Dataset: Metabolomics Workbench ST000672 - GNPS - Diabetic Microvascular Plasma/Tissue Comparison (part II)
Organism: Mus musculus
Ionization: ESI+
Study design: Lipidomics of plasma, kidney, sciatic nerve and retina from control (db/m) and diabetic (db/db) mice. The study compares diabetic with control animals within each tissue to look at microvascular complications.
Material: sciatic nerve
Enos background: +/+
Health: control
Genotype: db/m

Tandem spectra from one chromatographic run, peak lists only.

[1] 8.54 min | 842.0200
184.073/1000 679.676/616 661.666/444 823.719/210 660.659/91 678.674/82 839.689/81 817.711/51 782.622/47 837.684/38 643.655/37 816.685/26 838.648/25

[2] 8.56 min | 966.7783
966.785/1000 308.292/365 282.277/316 589.547/209 280.263/196 587.534/193 561.522/90 587.556/81 310.308/58 870.710/50 698.527/36 870.683/30 698.493/27 504.339/23 561.502/16 505.353/15 308.316/12 530.519/8

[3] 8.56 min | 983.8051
966.781/1000 983.802/335 561.527/256 308.295/244 587.536/166 280.260/145 923.600/137 282.277/132 589.547/95 896.693/91 896.732/77 698.509/74 310.313/50 844.660/49 845.666/46 870.669/37 184.077/35 589.573/33 700.547/30 702.536/24 700.535/24

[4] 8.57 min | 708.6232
603.522/1000 409.322/649 408.317/527 410.334/462 411.335/401 602.519/227 407.313/222 691.572/187 601.514/54 575.486/37 264.239/35 263.235/27 673.563/27 266.254/24 412.348/20 436.344/20

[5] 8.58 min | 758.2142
758.214/1000 281.051/137 503.103/95 341.018/84 429.085/74 184.073/59 339.290/56 355.067/49 415.038/43 367.318/25 221.088/24 420.327/23 617.584/22 147.065/20 207.032/13 474.996/9 326.967/8 462.304/7 755.815/7 335.333/6 503.077/6

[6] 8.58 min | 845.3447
184.073/1000 185.075/212 842.978/119 125.000/61 86.098/22

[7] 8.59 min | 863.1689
863.176/1000 573.482/141 827.709/134 184.075/106 565.492/93 661.625/88 547.475/86 844.704/71 504.322/66 844.659/57 804.625/56 504.331/55 682.672/51 677.644/51 845.706/50 844.628/43 445.266/41 827.689/41 689.625/39 562.439/17 845.736/14 311.258/13 683.666/13 573.508/12

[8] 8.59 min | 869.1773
184.073/1000 866.655/948 867.665/754 845.674/596 844.673/587 809.589/251 685.602/197 834.607/119 683.589/116 684.589/113 807.576/109 808.591/109 846.673/101 504.348/90 687.618/80 833.602/78 146.978/52 661.612/50 810.619/49 865.870/48 686.594/46 663.628/45 710.611/35 185.079/33 709.598/32 835.597/31 863.881/29 807.598/24

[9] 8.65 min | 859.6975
859.698/1000 841.719/129 662.614/127 697.689/121 679.674/113 184.073/76 426.403/47 425.398/37 680.627/34 311.259/30 661.654/30 678.668/25 312.263/17 696.688/17 661.614/15 824.686/14 660.653/13 185.078/11 677.654/10 674.606/9 588.472/9 659.654/8 840.714/7 264.272/6 265.270/5 649.661/5

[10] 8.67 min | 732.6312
435.346/1000 599.501/997 715.583/401 184.072/311 437.361/311 433.331/285 627.533/180 407.314/130 340.293/91 339.288/78 591.555/66 341.295/55 409.332/54 697.575/51 393.296/44 261.221/43 263.236/40 394.299/24 392.292/23 296.296/21

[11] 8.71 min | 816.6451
675.625/1000 184.073/347 185.076/43 814.067/20

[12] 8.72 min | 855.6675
855.665/1000 844.673/708 714.642/409 184.074/137 807.584/84 683.594/58 845.673/39 713.648/25 661.618/19 796.590/16

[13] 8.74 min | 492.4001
102.128/1000 492.403/534 475.293/434 363.166/312 419.240/205 307.116/124 321.212/109 251.046/66 391.293/60 149.022/56 391.273/36 441.823/36 100.112/33 167.041/32 407.313/30 293.185/25 397.074/22 397.093/22 383.061/22

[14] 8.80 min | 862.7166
573.486/1000 827.707/723 547.470/315 845.716/196 575.500/73 809.697/55 545.454/50 571.469/49 591.496/48 549.482/39 599.503/36 601.514/25 589.474/23 311.257/21

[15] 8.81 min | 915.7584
915.768/1000 880.743/426 898.751/212 600.504/188 618.516/169 857.683/84 617.513/74 599.504/70 337.276/46 897.753/30 338.277/26 691.658/26 881.719/26 912.819/22 871.683/21 602.521/20 897.712/18 598.494/18 184.074/16 879.730/16 601.504/14 596.485/13 855.578/12 862.722/11 828.650/9 689.643/9 591.501/9 263.235/9

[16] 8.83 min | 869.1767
184.073/1000 866.658/982 867.665/778 844.672/768 845.673/683 869.170/604 809.577/176 685.601/124 807.585/93 684.588/91 834.593/79 808.580/71 709.601/70 683.596/68 710.613/64 833.595/64 146.980/52 846.672/51 810.591/50 706.687/46 504.348/45 834.626/45 689.647/43 833.617/42 543.325/40 124.998/40 687.652/33 688.693/32

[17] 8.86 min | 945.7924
858.688/1000 844.668/341 945.794/196 184.072/86

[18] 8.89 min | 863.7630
828.713/1000 574.488/486 573.487/226 846.723/172 572.473/155 576.505/154 548.472/116 550.489/108 575.498/86 571.467/77 547.474/74 689.641/58 810.704/57 549.489/55 546.460/55 592.503/54 590.484/45 858.691/44 184.073/34 545.460/33 602.521/29 591.496/29 600.505/27 261.222/26 690.642/24

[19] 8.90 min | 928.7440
870.691/1000 928.745/263 868.609/195 184.073/77 825.567/41

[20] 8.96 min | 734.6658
601.517/1000 435.346/807 437.361/752 717.599/148 629.548/121 407.314/89 184.073/49 263.237/44 463.377/32 409.329/29 573.483/28 265.252/22

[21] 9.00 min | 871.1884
184.073/1000 868.671/38 846.697/35 124.999/30 869.682/28 867.916/27

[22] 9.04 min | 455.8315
321.209/1000 455.830/256 407.319/150 86.096/27 162.944/22

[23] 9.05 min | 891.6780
891.679/1000 856.745/386 874.754/154 576.505/152 574.487/96 504.342/95 590.450/88 575.499/88 602.516/86 872.715/53 601.512/49 573.482/48 707.497/44 689.646/43 618.517/34 600.507/31 594.518/19 599.499/16 838.724/15 851.578/15 337.273/14 604.534/14 617.513/14 578.516/12 620.521/12 873.701/11 888.829/11 591.493/10

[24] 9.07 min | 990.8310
990.828/1000 972.819/377 873.706/100 546.523/59 548.539/34 264.269/31 872.707/26 427.310/18 564.540/14 530.531/13 184.072/10 859.671/9 265.250/8

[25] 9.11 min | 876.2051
184.073/1000 185.076/341 186.078/198 872.707/174 873.707/154 690.645/140 876.212/124 872.914/51 691.649/44 125.000/38 689.648/36

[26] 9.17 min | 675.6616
640.626/1000 360.352/267 675.663/113 658.637/24

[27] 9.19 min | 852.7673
561.486/1000 563.501/991 551.499/846 579.461/702 549.486/611 817.726/555 835.725/365 577.521/265 535.471/258 575.495/248 711.621/180 523.469/129 537.488/115 547.463/108 809.603/107 835.641/86 589.519/83 578.504/57 793.565/55 689.631/55 817.653/41 607.489/39 669.580/39 601.522/37 834.680/36 581.469/35 834.767/33 184.071/27

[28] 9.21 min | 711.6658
578.521/1000 438.365/679 412.349/591 606.551/552 411.346/461 437.362/438 410.334/346 409.329/268 577.518/182 605.548/74 694.597/29 265.254/28 384.317/22 266.253/22 440.382/21

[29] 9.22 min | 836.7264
836.725/1000 563.463/470 549.484/304 565.478/208 591.498/100 537.451/89 819.702/61 577.509/48 551.502/41 523.469/35 653.603/25 521.462/23 651.515/17 491.407/16 777.609/16 819.672/15 573.496/14 577.534/13 547.465/13 661.607/13 777.569/12 819.625/12 603.518/11 313.278/11 599.510/10

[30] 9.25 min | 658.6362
640.625/1000 658.638/220 360.352/149
